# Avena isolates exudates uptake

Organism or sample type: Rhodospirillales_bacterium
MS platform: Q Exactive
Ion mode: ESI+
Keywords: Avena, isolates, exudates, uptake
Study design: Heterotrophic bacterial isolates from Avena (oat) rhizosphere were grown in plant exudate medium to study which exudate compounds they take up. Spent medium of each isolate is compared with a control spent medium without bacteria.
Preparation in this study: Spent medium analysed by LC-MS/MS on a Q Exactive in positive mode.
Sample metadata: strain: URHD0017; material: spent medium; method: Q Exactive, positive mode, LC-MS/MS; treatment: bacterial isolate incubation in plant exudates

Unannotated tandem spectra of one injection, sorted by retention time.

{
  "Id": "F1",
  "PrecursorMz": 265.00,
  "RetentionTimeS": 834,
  "masses": [86.0612, 181.0978, 223.9777, 229.1191, 241.9883, 247.1300, 248.1140, 256.0040],
  "heights": [10, 8, 39, 28, 100, 16, 4, 32]
}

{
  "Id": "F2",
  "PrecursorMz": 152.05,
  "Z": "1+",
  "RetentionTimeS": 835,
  "masses": [58.0663, 59.0741, 89.0609, 93.9268, 103.8565, 109.0648, 134.0608, 152.0480],
  "heights": [13, 21, 2, 1, 1, 1, 3, 100]
}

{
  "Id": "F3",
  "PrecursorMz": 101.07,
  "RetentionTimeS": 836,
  "masses": [55.0554, 59.0615, 60.0455, 74.0974, 83.0866, 84.0897, 101.0719],
  "heights": [15, 100, 7, 8, 22, 3, 6]
}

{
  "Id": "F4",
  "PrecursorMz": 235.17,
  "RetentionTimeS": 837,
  "masses": [57.0709, 76.9208, 112.0742, 128.9542, 144.9937, 145.9961, 146.9895, 179.1078, 235.1703],
  "heights": [2, 2, 8, 2, 45, 2, 2, 8, 100]
}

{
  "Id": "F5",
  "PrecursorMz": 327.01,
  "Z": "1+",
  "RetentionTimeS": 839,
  "masses": [98.9851, 174.9931, 237.0853, 251.0011, 309.1055],
  "heights": [100, 49, 4, 17, 5]
}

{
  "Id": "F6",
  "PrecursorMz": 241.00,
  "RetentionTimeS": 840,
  "masses": [60.0455, 60.9895, 63.9706, 84.8790, 213.9939, 214.0221, 223.9780, 232.0042],
  "heights": [9, 8, 9, 11, 100, 10, 53, 69]
}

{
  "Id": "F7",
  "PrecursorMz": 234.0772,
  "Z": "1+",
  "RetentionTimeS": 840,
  "masses": [104.9932, 112.0740, 144.9936, 234.0778],
  "heights": [8, 21, 84, 100]
}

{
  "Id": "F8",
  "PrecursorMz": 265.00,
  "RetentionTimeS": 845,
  "masses": [223.9776, 229.1184, 241.9884, 248.1137, 256.0042],
  "heights": [42, 9, 100, 5, 34]
}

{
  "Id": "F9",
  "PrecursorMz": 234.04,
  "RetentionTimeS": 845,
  "masses": [104.9932, 112.0741, 144.9936, 174.0146, 216.0248, 234.0377],
  "heights": [27, 25, 100, 7, 11, 29]
}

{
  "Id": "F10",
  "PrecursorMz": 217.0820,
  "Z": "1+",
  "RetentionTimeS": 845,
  "masses": [58.0662, 102.0558, 111.0449, 143.0820, 145.0979, 155.0705, 171.0768, 173.0816, 189.0878, 190.0907, 199.0718, 217.0828],
  "heights": [6, 49, 5, 22, 5, 11, 12, 13, 100, 6, 5, 28]
}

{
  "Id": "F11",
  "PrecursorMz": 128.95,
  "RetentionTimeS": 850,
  "masses": [62.9828, 84.0454],
  "heights": [6, 100]
}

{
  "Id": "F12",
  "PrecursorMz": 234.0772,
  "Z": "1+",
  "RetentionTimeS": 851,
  "masses": [104.9932, 112.0741, 144.9936, 234.0779],
  "heights": [7, 22, 87, 100]
}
